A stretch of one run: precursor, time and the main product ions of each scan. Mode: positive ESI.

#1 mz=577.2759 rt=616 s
strong (>30%): 577.279
medium (5-30%): 109.103 131.088 157.105 171.116 185.132 197.133 251.181 355.244 373.198 383.285 447.154 574.398 574.843

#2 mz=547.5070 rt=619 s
strong (>30%): 133.060 265.061 322.165 421.237 476.216 477.262 478.242 490.229 493.214 503.251 504.245 521.259 522.254 529.493

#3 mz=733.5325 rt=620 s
strong (>30%): 733.534
medium (5-30%): 313.269 378.262 379.265 433.298 660.516 661.501 672.442 729.551 730.481 730.551 731.481
weak (<5%): 526.365 527.393

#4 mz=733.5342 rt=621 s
strong (>30%): 733.534
medium (5-30%): 145.102 173.128 378.261 660.516 661.533
weak (<5%): 119.085 157.103 185.133 187.146 225.170 239.236 379.267 731.479

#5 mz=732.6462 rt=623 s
strong (>30%): 732.644
medium (5-30%): 119.084 157.101 167.085 259.150 375.278 377.299 380.319 381.301 527.374 660.522 661.519 673.435 730.479

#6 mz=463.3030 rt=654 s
strong (>30%): 463.302
medium (5-30%): 121.100 147.114 185.134 351.184 427.356 428.357 460.326 461.331
weak (<5%): 107.086 135.126 227.180 229.186 270.239

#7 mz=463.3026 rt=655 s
strong (>30%): 463.302
medium (5-30%): 123.102 123.119 171.115 177.087 242.248 270.251 311.230 381.344 399.360 409.343 427.353 433.851 445.370

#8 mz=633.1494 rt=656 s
strong (>30%): 633.151
medium (5-30%): 233.082 251.092 267.002 281.062 293.173 343.004 357.062 371.103 373.100 447.122 460.268 630.418 631.432

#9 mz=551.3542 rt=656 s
strong (>30%): 549.340 551.357
medium (5-30%): 139.075 149.062 151.077 161.064 167.067 179.075 185.080 207.063 225.079 281.138 285.227 549.405

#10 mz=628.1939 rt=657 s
strong (>30%): 223.063 267.001 285.009 299.062 355.069 371.100
medium (5-30%): 225.044 281.049 300.064 356.071 357.067 372.101 373.099 445.118

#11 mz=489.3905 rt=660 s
strong (>30%): 489.391
medium (5-30%): 163.153 164.119 231.118 454.239 487.343
weak (<5%): 133.099 431.384

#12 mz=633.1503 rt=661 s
strong (>30%): 633.150
medium (5-30%): 373.101 559.269 587.263 619.289
weak (<5%): 223.065 285.009 299.061 371.102 372.103 374.105 459.218 503.246 560.272

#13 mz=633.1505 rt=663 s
strong (>30%): 633.151
medium (5-30%): 371.100 372.102 373.100 559.271 587.265
weak (<5%): 223.063 283.048 285.008 357.068 447.122 448.115 560.273 619.290

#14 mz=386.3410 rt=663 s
strong (>30%): 386.341
medium (5-30%): 105.070 106.075 122.095 149.048 171.138 223.062 223.109 225.045 234.983 281.051 299.062 314.199
weak (<5%): 283.267

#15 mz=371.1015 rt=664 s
strong (>30%): 266.999 285.009 355.070 356.072
medium (5-30%): 149.044 268.003 268.981 281.048 283.032 286.013 287.006 299.063 357.069 371.101

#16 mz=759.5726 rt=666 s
strong (>30%): 758.019 759.572
medium (5-30%): 184.074 277.184 281.965 535.315 577.529 588.349 647.457 648.459 649.455 755.493 756.605 757.512

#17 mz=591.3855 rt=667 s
strong (>30%): 591.387
medium (5-30%): 266.987 285.013 295.181 311.292 313.274 355.075 478.287 479.259 588.508 589.387 589.442 589.478 589.517

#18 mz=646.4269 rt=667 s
strong (>30%): 644.412 646.430
medium (5-30%): 187.075 207.139 223.096 234.150 241.109 320.148 362.155 474.276 534.305 584.390 585.398 586.406

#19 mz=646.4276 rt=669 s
strong (>30%): 644.414 646.426
medium (5-30%): 207.139 234.149 246.150 256.128 280.155 320.150 362.154 472.268 474.287 534.303 584.384 586.405

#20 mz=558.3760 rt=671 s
strong (>30%): 446.253 558.375
medium (5-30%): 151.076 177.084 181.121 193.117 197.082 236.130 276.118 336.142 388.245 448.263 449.276 500.367

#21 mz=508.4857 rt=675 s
strong (>30%): 508.488
medium (5-30%): 137.057 147.127 160.118 161.127 171.112 190.083 198.083 449.396 473.404 475.416 505.397 506.406 506.472

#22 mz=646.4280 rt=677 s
strong (>30%): 646.428
medium (5-30%): 216.142 244.133 262.143 280.158 302.139 414.262 472.268 474.283 526.384 586.414 587.413 588.402 644.412

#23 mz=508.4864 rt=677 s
strong (>30%): 508.487
medium (5-30%): 101.049 116.108 193.782 284.254 475.435 506.422 506.470

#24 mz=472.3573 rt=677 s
strong (>30%): 153.054 171.065
medium (5-30%): 87.904 107.052 125.062 135.045 153.115 154.060 156.105 165.097 172.068 228.125 283.190 396.311

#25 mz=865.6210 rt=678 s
strong (>30%): 865.624
medium (5-30%): 145.102 171.063 311.098 411.343 477.319 478.320 481.362 593.273 732.664 861.688 862.606 863.574 863.744

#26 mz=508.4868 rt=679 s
strong (>30%): 508.488
medium (5-30%): 145.102 161.130 257.131 306.130 326.284 413.263 465.352 505.423 506.477

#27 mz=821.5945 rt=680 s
strong (>30%): 821.595
medium (5-30%): 413.264 429.234 510.919 540.282 576.327 818.595 819.546
weak (<5%): 380.318

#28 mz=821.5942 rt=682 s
strong (>30%): 821.592
medium (5-30%): 111.116 301.142 413.256 414.265 429.238 430.241 467.813 819.546
weak (<5%): 430.350 431.233 433.372 739.651 817.660

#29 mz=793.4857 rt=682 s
strong (>30%): 491.261 793.489
medium (5-30%): 135.114 149.018 343.181 379.284 391.284 413.267 538.346 543.294 611.457 622.296 703.710 791.544

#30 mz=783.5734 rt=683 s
strong (>30%): 391.283 393.297 413.267
medium (5-30%): 184.071 301.140 302.148 392.284 394.299 395.307 414.269
weak (<5%): 416.272 643.285 779.570

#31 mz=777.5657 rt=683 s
strong (>30%): 391.283 413.266 777.568
medium (5-30%): 281.187 301.143 392.282 393.298 414.269 774.608 775.508
weak (<5%): 184.073 406.328 505.351 775.697

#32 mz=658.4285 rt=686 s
strong (>30%): 658.428
medium (5-30%): 150.125 200.143 228.135 246.149 247.156 274.144 292.155 374.153 486.279 487.303 538.382 598.411 599.409

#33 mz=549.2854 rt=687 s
strong (>30%): 549.285
medium (5-30%): 202.123 248.127 249.134 266.139 433.206 434.245 435.260 436.257 447.218 520.244 521.293 522.294
weak (<5%): 267.142

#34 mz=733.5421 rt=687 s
strong (>30%): 733.542
medium (5-30%): 143.011 197.155 235.062 236.151 253.069 380.314 391.274 472.361 482.388 500.400 593.274 715.642 731.495

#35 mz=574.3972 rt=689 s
strong (>30%): 572.393
medium (5-30%): 202.123 248.127 266.138 348.141 400.246 460.266 574.396
weak (<5%): 175.113 220.132 288.118 401.245 512.370

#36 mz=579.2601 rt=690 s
strong (>30%): 503.245 579.261
medium (5-30%): 420.229 421.238 449.287 492.217 504.246 505.228 507.270 508.283 535.270 536.274 552.257 577.378

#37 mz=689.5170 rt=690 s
strong (>30%): 689.517
medium (5-30%): 266.140 549.490 686.573 687.471
weak (<5%): 233.177 266.280 282.277 338.342 354.215 500.406 613.442 685.568 686.476

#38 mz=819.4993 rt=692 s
strong (>30%): 819.500
medium (5-30%): 333.233 413.276 486.353 487.361 517.276 518.277 543.294 544.288
weak (<5%): 97.074 228.928 321.225 359.266 360.319

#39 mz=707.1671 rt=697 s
strong (>30%): 236.148 282.280 472.364 474.379 707.171
medium (5-30%): 144.100 264.270 265.257 300.290 454.350 475.381 692.656 693.665 704.445

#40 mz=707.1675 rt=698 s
strong (>30%): 236.150 282.278 472.362 474.378 707.167
medium (5-30%): 264.268 265.254 300.286 454.351 456.365 473.366 475.384 692.652 693.656

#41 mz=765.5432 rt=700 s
strong (>30%): 765.548
medium (5-30%): 237.111 265.101 281.099 313.269 339.177 349.246 500.397 507.252 509.301 761.580 762.585 762.676 763.462

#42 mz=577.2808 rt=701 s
strong (>30%): 503.242 549.287 550.290 577.280
medium (5-30%): 312.295 361.275 420.234 421.236 433.203 461.194 476.224 477.229 504.245 574.589

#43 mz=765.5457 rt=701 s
strong (>30%): 765.544
medium (5-30%): 91.053 192.094 233.169 237.109 247.204 265.110 500.385 551.375 618.421 761.564 762.556 762.671 763.457

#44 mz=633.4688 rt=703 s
strong (>30%): 633.471
medium (5-30%): 223.141 577.461 630.517 630.797 631.445 631.527
weak (<5%): 230.116 269.153 359.203 512.331 520.284 575.299 578.455

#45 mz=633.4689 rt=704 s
strong (>30%): 633.470
medium (5-30%): 223.143
weak (<5%): 157.078 186.085 200.100 259.115 269.149 335.265 381.180 507.337 561.288 575.304 577.454 631.412

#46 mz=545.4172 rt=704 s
strong (>30%): 545.417
medium (5-30%): 210.181 244.162 273.189 293.143 319.140 320.164 333.162 333.188 419.285 542.556 543.265 543.391
weak (<5%): 247.232

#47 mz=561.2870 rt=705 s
strong (>30%): 435.254 535.279 558.510 561.283
medium (5-30%): 433.202 447.220 461.239 488.228 507.276 517.258 532.254 558.440 559.400 559.501

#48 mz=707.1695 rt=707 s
strong (>30%): 707.169
medium (5-30%): 223.063 236.149 282.279 371.101 372.103 373.099 472.363 474.379
weak (<5%): 224.064 445.120 446.122 447.118 692.652

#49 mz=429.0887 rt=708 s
strong (>30%): 95.084 131.088 135.119 147.111 175.110 176.122 183.116 185.133 201.132 393.346 426.363 426.414 427.308 427.362

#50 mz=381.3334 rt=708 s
strong (>30%): 381.334
medium (5-30%): 379.210

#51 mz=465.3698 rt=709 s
strong (>30%): 223.064 299.061 465.371
medium (5-30%): 207.034 224.066 225.043 281.053 282.052 297.078 300.064 355.079 371.098 463.222 463.347

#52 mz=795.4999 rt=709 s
strong (>30%): 795.500
medium (5-30%): 310.249 381.335 491.263 493.279 494.283 543.286 545.314 792.506 793.534
weak (<5%): 112.059 113.062 763.578 791.523

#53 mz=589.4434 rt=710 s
strong (>30%): 589.444
weak (<5%): 156.074 177.086 193.054 222.154 285.133 353.233 377.192 463.301 503.245 549.291 586.437 586.541 587.414

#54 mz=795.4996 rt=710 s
strong (>30%): 795.500
medium (5-30%): 288.155 491.260 493.280 494.285 543.293 544.290 793.547
weak (<5%): 97.033 381.334 441.296 612.471 792.537 793.706

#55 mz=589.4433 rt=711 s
strong (>30%): 589.444
medium (5-30%): 213.076
weak (<5%): 111.042 156.077 167.070 177.054 193.049 195.065 215.088 337.164 463.303 479.257 503.239 533.380

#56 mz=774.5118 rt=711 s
strong (>30%): 334.166 774.513
medium (5-30%): 135.119 267.206 288.164 295.117 309.244 335.167 575.354 602.371 712.468 714.496 715.509 772.499

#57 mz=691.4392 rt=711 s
strong (>30%): 251.091 691.440
medium (5-30%): 159.081 205.086 233.078 252.093 448.130 519.291 520.322 579.307 631.416 688.470 688.528 689.523

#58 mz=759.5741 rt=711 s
strong (>30%): 759.574
medium (5-30%): 155.070 276.168 320.150 494.346 500.393 522.419 586.359 596.608 647.452 648.453 649.465 696.509 755.638

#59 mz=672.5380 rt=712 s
strong (>30%): 133.087 165.089 253.143 294.133 335.221 357.067 361.242 392.284 409.236 421.258 669.525 669.574 670.439 672.536

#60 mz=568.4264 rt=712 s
strong (>30%): 119.085 133.065 143.086 145.103 147.116 157.101 173.130 203.143 223.150 476.365 566.412 568.425
medium (5-30%): 133.101 197.134

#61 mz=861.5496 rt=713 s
strong (>30%): 415.175 416.177 471.239 527.302 637.297 693.361 749.427 861.556
medium (5-30%): 441.301 472.240 528.306 638.302 731.414 750.427

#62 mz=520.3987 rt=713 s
strong (>30%): 520.398
medium (5-30%): 149.094 149.996 190.122 208.134 233.131 250.146 251.144 271.152 278.141 296.153 408.273 479.814 518.323

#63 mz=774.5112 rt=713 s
strong (>30%): 295.117 772.494 774.511
medium (5-30%): 259.096 277.108 306.170 314.139 334.168 351.178 602.365 603.368 712.474 714.487 715.492

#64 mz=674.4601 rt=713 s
strong (>30%): 294.134 335.224 421.256 477.326 672.545 674.462
medium (5-30%): 215.090 252.092 276.123 293.172 391.278 403.239 655.511 672.456

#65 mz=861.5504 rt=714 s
strong (>30%): 415.176 471.235 527.300 528.304 637.299 693.362 749.423
medium (5-30%): 163.111 441.298 472.241 694.361 731.416 750.432 861.554

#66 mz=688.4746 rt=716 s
strong (>30%): 205.086 233.079 251.091 269.103 631.418 686.460 688.475
medium (5-30%): 223.096 244.136 252.095 325.166 519.291 571.398 685.422

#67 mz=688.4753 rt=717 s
strong (>30%): 205.086 233.081 251.092 269.102 631.420 688.474
medium (5-30%): 187.076 223.097 252.094 459.271 519.294 571.397 576.352 686.457

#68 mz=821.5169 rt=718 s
strong (>30%): 821.517
medium (5-30%): 517.274 518.280 519.291 520.299 543.294 545.307
weak (<5%): 99.044 133.106 173.121 291.220 523.388 546.298 819.538

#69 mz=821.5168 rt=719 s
strong (>30%): 821.519
medium (5-30%): 517.280 518.283 519.293 520.297 543.293 545.304 819.527
weak (<5%): 105.075 209.156 519.340 546.305 647.369 759.509

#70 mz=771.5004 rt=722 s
strong (>30%): 517.274 771.503
medium (5-30%): 288.154 316.150 334.166 335.172 440.287 495.293 515.240 597.389 714.490 769.132 769.466 769.567

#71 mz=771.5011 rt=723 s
strong (>30%): 769.536 771.503
medium (5-30%): 259.096 286.147 288.155 334.161 430.291 517.283 518.284 605.398 714.491 768.134 769.124 769.470

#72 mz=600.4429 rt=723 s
strong (>30%): 161.058 179.069 207.065 225.075 299.149 411.275 493.272 545.382
medium (5-30%): 300.150 412.271 433.254 490.320 523.402 598.520

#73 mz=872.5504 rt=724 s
strong (>30%): 872.553
medium (5-30%): 226.168 326.171 344.191 372.183 373.191 390.191 507.355 592.273 593.279 594.287 700.404 812.524 813.547

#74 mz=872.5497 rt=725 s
strong (>30%): 872.554
medium (5-30%): 308.171 326.179 344.189 372.183 390.190 441.302 592.267 593.272 639.404 761.429 812.528 869.584 869.702

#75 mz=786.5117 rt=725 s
strong (>30%): 726.496 786.514
medium (5-30%): 254.154 300.162 328.155 346.163 347.170 364.178 402.222 614.366 615.368 615.398 727.521 783.412

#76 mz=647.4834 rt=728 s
strong (>30%): 647.484
medium (5-30%): 259.117 589.312 631.488 644.482 644.540 645.222 645.461 645.496 645.855
weak (<5%): 284.174 346.279 643.888

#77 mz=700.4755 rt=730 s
strong (>30%): 700.475
medium (5-30%): 256.133 261.109 274.144 320.151 321.153 416.206 460.357 528.331 529.333 588.353 640.457 641.459 698.594

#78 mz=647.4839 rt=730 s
strong (>30%): 647.486
medium (5-30%): 133.072 146.056 170.105 173.137 208.102 279.086 293.171 319.207 355.091 372.116 645.485
weak (<5%): 589.321 643.470

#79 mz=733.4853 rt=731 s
strong (>30%): 500.394 561.343 733.484
medium (5-30%): 144.104 181.047 181.087 236.152 439.374 454.350 562.338 621.358 673.461 730.582 731.534

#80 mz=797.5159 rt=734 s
strong (>30%): 797.518
medium (5-30%): 243.082 259.098 287.092 323.104 495.293 543.294
weak (<5%): 109.102 366.740 493.284 793.538 794.633 795.547 795.656

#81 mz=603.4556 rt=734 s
strong (>30%): 603.459
medium (5-30%): 142.056 225.073 279.144 347.249 376.246 477.311 488.312 600.343 600.420 600.484 600.552 601.432 601.538

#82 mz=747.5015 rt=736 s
strong (>30%): 747.500
medium (5-30%): 151.079 373.093 380.325 433.291 489.058 493.294 494.281 495.298 496.288 743.568 744.528 745.493 745.588

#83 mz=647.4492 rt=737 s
strong (>30%): 647.448
medium (5-30%): 423.198 535.322 536.324
weak (<5%): 264.264 405.186 418.250 424.199 517.309 537.326 643.535 644.553 645.432 645.495

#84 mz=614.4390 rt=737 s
strong (>30%): 614.439
medium (5-30%): 311.259 390.189 502.312 503.319
weak (<5%): 177.085 185.132 285.218 372.174 391.188 428.243 502.374 504.317 581.435

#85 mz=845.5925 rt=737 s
strong (>30%): 845.593
medium (5-30%): 227.202 307.282 487.340 497.370 498.379 499.822 505.614 586.503 587.500 617.516 842.161 842.629 843.724

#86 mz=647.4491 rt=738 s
strong (>30%): 535.323 647.451
medium (5-30%): 423.200 517.309 536.327
weak (<5%): 151.099 233.242 293.059 311.073 405.192 535.414 537.330 639.893 645.491

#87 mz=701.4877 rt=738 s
strong (>30%): 698.590 699.602 701.495
medium (5-30%): 256.134 274.145 292.154 459.317 460.368 474.378 528.328 529.329 588.349 589.376 640.457

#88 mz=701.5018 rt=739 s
strong (>30%): 698.586 699.598 701.509
medium (5-30%): 236.149 274.143 302.141 320.158 376.180 459.321 460.356 474.375 488.298 588.355 590.377

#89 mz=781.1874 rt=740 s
strong (>30%): 781.187
medium (5-30%): 146.116 227.202 273.188 355.071 375.105 713.532 777.561 778.577 778.619 778.679 779.232 779.363 779.508

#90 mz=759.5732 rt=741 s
strong (>30%): 759.573
medium (5-30%): 271.075 500.397 647.450 648.451
weak (<5%): 286.024 350.765 380.412 406.340 423.204 489.065 535.325 649.448 757.631

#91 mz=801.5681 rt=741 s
strong (>30%): 801.571
medium (5-30%): 219.103 227.196 311.117 593.280 797.520 798.526 798.609 799.559 799.613
weak (<5%): 197.144 263.093 317.178 789.564

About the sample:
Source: Cyanobacteria
Acquired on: maXis
Preparation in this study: Crude extracts of field-collected cyanobacteria analysed by LC-MS/MS on a Bruker maXis instrument.
This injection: method: maXis LC-MS/MS; material: field-collected marine cyanobacteria crude extract
Data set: Marine Cyanobacteria of Panamanian and Red Sea Origin
